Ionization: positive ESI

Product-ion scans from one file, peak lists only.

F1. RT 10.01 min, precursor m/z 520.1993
peak;mass/charge;height
1;129.1031;17
2;133.0925;40
3;154.0910;40
4;155.1288;60
5;170.0161;17
6;184.0712;17
7;196.0929;100

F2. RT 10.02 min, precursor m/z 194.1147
peak;mass/charge;height
1;68.0465;87
2;95.0544;100
3;124.0877;87
4;148.0245;100
5;151.0227;87

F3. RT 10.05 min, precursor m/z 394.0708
peak;mass/charge;height
1;68.0501;4
2;70.0620;18
3;76.1057;4
4;107.0679;4
5;116.0700;100
6;146.0383;4
7;267.1924;4
8;279.0914;9
9;358.2030;4

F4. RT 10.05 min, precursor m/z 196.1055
peak;mass/charge;height
1;56.0458;24
2;70.0666;100
3;81.0412;24
4;81.0463;75
5;83.0589;100
6;91.0548;24
7;92.0534;50
8;108.0788;50
9;119.0476;21
10;135.0954;75
11;137.0573;50
12;154.0824;21
13;194.0926;21

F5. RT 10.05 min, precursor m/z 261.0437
peak;mass/charge;height
1;43.0229;42
2;70.0419;50
3;121.0085;42
4;131.0116;42
5;139.0697;42
6;144.9281;100
7;148.0416;100
8;160.8891;50
9;177.1064;42
10;202.0420;42
11;217.0368;100
12;244.0770;50

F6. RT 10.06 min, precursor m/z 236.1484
peak;mass/charge;height
1;57.0331;33
2;57.0362;100
3;70.0642;67
4;75.0423;33
5;83.0512;29
6;85.0380;33
7;111.0417;33
8;113.0446;33
9;118.0640;33
10;157.0759;29
11;221.0644;29

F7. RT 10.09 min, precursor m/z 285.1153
peak;mass/charge;height
1;59.0614;100
2;60.0465;5
3;71.0824;3
4;83.0487;2
5;84.0796;5
6;95.0586;4
7;110.0712;94
8;111.0535;3
9;124.0909;3
10;139.0714;2
11;141.1101;8
12;144.9230;3
13;156.0772;23
14;163.1029;3

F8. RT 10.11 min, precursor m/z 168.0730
peak;mass/charge;height
1;45.0322;5
2;56.0511;2
3;68.0477;18
4;70.0619;2
5;80.0505;2
6;82.0521;5
7;94.0642;2
8;95.0599;100
9;97.0740;6
10;105.0180;1
11;107.0590;18
12;109.0640;6
13;122.0554;2
14;124.0830;3

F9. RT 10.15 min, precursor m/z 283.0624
peak;mass/charge;height
1;89.0594;6
2;123.0787;14
3;133.0391;7
4;160.9014;6
5;178.9686;7
6;195.9887;7
7;195.9946;21
8;207.0249;100
9;208.0272;44
10;237.0670;6
11;265.1157;7

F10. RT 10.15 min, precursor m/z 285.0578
peak;mass/charge;height
1;43.0542;7
2;57.0681;14
3;59.0594;100
4;84.0812;6
5;99.0608;7
6;197.9860;7
7;209.0086;7
8;210.0299;21

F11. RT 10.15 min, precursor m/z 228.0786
peak;mass/charge;height
1;43.0588;8
2;60.0475;9
3;67.0459;9
4;67.0516;9
5;78.9848;8
6;84.0783;9
7;91.0508;8
8;95.0845;18
9;100.1145;18
10;101.1177;26
11;110.0683;100
12;118.0457;9
13;126.0549;8
14;156.0737;9
15;167.0751;9
16;213.0852;8

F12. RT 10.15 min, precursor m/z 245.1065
peak;mass/charge;height
1;58.0652;18
2;59.0721;10
3;60.0812;7
4;67.0412;14
5;81.0437;2
6;98.0077;11
7;110.0211;1
8;113.1057;68
9;125.0160;40
10;169.0061;3
11;184.0921;100
12;228.0786;1

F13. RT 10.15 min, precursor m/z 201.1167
peak;mass/charge;height
1;58.0631;15
2;81.0424;15
3;86.0577;15
4;98.0035;15
5;98.9724;15
6;113.1057;100
7;118.9389;15
8;125.0144;32
9;128.9613;14
10;184.0863;63

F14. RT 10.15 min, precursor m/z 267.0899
peak;mass/charge;height
1;72.0804;3
2;98.9822;7
3;105.0712;3
4;121.0964;3
5;123.0741;7
6;158.0583;3
7;162.9971;67
8;180.0097;3
9;180.0229;17
10;184.0882;7
11;191.0461;14
12;192.0556;100

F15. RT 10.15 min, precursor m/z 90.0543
peak;mass/charge;height
1;44.0484;100

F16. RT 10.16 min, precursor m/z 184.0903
peak;mass/charge;height
1;58.0609;11
2;58.0652;34
3;71.0586;23
4;77.0384;10
5;82.9975;34
6;95.0585;11
7;98.0035;34
8;98.9836;23
9;110.0682;11
10;113.1012;34
11;113.1057;100
12;125.0003;11
13;140.0490;11

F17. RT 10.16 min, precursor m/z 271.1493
peak;mass/charge;height
1;59.0603;39
2;62.9815;17
3;71.0847;39
4;83.0576;20
5;89.1071;17
6;93.0426;20
7;93.0439;20
8;95.0586;59
9;99.0437;17
10;110.0668;59
11;116.0638;20
12;116.0653;39
13;124.9345;17
14;128.9566;39
15;134.0588;39
16;138.0262;17
17;141.0535;20
18;146.9225;17
19;152.0727;100
20;156.0685;39
21;169.0919;20
22;173.1286;20
23;176.0924;39
24;183.0849;20
25;191.0831;39
26;208.0193;17
27;213.1262;17
28;219.0813;39

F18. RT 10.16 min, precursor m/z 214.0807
peak;mass/charge;height
1;42.0331;1
2;55.0527;1
3;56.0490;1
4;59.0495;1
5;60.0562;3
6;70.0642;88
7;71.0492;1
8;72.0792;1
9;82.0635;3
10;84.0796;100
11;97.0740;1
12;100.0752;8
13;108.0555;1
14;109.0742;11
15;128.0677;13
16;130.0948;2

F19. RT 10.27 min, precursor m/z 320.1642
peak;mass/charge;height
1;61.0101;32
2;71.0871;27
3;84.0758;32
4;84.0784;65
5;98.0634;65
6;104.0443;32
7;104.0544;100
8;121.0966;27
9;128.9487;32
10;129.1033;65
11;130.0853;65
12;146.0601;32
13;153.0534;27
14;225.0912;27
15;266.0762;27
16;302.1404;32

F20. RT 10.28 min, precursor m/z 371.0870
peak;mass/charge;height
1;45.0454;20
2;55.0537;60
3;59.0593;20
4;71.0694;20
5;83.0487;20
6;95.0860;17
7;101.0571;100
8;103.0922;17
9;111.0447;100
10;116.0154;20
11;126.1069;17
12;129.0538;100
13;129.0666;40
14;152.9736;20
15;162.0174;20
16;174.0361;17
17;180.9880;40
18;189.0006;20
19;198.0287;20
20;202.9703;40
21;207.0110;80
22;215.0761;17
23;224.0422;40
24;244.9128;17
25;246.9498;40
26;252.0323;20
27;258.0425;17
28;266.0579;40

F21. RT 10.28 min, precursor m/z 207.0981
peak;mass/charge;height
1;43.0171;21
2;45.0348;100
3;47.0160;10
4;56.0477;21
5;60.0440;52
6;65.0382;10
7;74.0585;21
8;83.9969;21
9;87.0478;21
10;95.0855;31
11;102.0531;21
12;117.0688;21
13;119.0823;21
14;123.1187;21
15;125.9992;21
16;133.0208;21
17;134.0598;31
18;144.0843;10
19;148.0751;21
20;149.9192;10
21;162.0416;21
22;166.0371;10
23;179.0824;10
24;190.9989;52
25;192.1580;10

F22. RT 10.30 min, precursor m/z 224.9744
peak;mass/charge;height
1;40.9560;21
2;57.0320;21
3;83.0487;21
4;84.9979;50
5;100.9993;21
6;105.0296;100
7;126.9733;21
8;129.9958;75
9;152.0503;24
10;169.0593;21
11;191.1124;21
12;207.0778;24

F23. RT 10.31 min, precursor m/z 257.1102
peak;mass/charge;height
1;70.0584;6
2;70.0654;23
3;71.0469;11
4;82.0648;100
5;99.0465;6
6;110.0624;11
7;111.0551;5
8;128.0693;6
9;131.0791;6
10;144.0951;5
11;151.0866;17
12;152.0969;11
13;165.0993;6
14;180.0814;5
15;198.0918;17
16;239.1127;5

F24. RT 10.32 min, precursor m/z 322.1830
peak;mass/charge;height
1;45.0333;50
2;60.0564;50
3;60.0585;50
4;73.0305;42
5;107.0912;42
6;112.0835;50
7;120.0816;50
8;123.1164;100
9;160.9037;42
10;166.0617;50
11;171.1212;50
12;175.1206;100
13;184.0754;50
14;199.1043;42
15;249.0708;42
16;262.1193;50
17;270.1281;42
18;288.1264;50

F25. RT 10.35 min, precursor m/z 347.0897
peak;mass/charge;height
1;77.0410;5
2;98.9837;100
3;144.9214;6
4;216.0647;5

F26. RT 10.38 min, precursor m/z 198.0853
peak;mass/charge;height
1;55.0277;2
2;70.0643;100
3;83.0219;2
4;98.9768;7
5;100.0557;7
6;101.0346;25
7;112.0477;5
8;113.0642;5
9;114.0522;5
10;141.0620;5
11;152.0832;10
12;198.0880;60

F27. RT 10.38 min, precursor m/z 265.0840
peak;mass/charge;height
1;56.0490;100
2;61.0079;24
3;61.0134;24
4;74.0263;50
5;85.0768;21
6;108.0439;21
7;122.0710;50
8;131.0405;21
9;138.0576;75
10;149.0212;24
11;149.0281;24
12;184.0561;50
13;205.1182;21
14;208.0314;24
15;223.9855;50

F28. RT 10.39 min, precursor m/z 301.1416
peak;mass/charge;height
1;85.0289;88
2;123.0834;88
3;128.0327;100

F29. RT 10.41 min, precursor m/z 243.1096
peak;mass/charge;height
1;43.0293;9
2;44.0484;5
3;46.0289;5
4;57.0575;2
5;68.0489;18
6;70.0290;12
7;74.0226;22
8;81.0691;4
9;83.0577;5
10;85.0769;76
11;86.0617;4
12;88.0379;100
13;93.0439;4
14;107.0823;4
15;110.0727;64
16;111.0565;9
17;111.0979;4
18;113.0730;2
19;116.0321;9
20;127.0902;4
21;128.0820;4
22;134.0426;9
23;141.0635;4
24;152.0693;2
25;153.1124;5
26;165.0795;5
27;180.1040;4
28;183.0849;5

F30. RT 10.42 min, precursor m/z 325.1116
peak;mass/charge;height
1;72.0793;88
2;76.0372;100
3;101.0347;100
4;127.0350;100
5;143.0902;88
6;150.0249;100
7;185.0989;88
8;307.2978;88
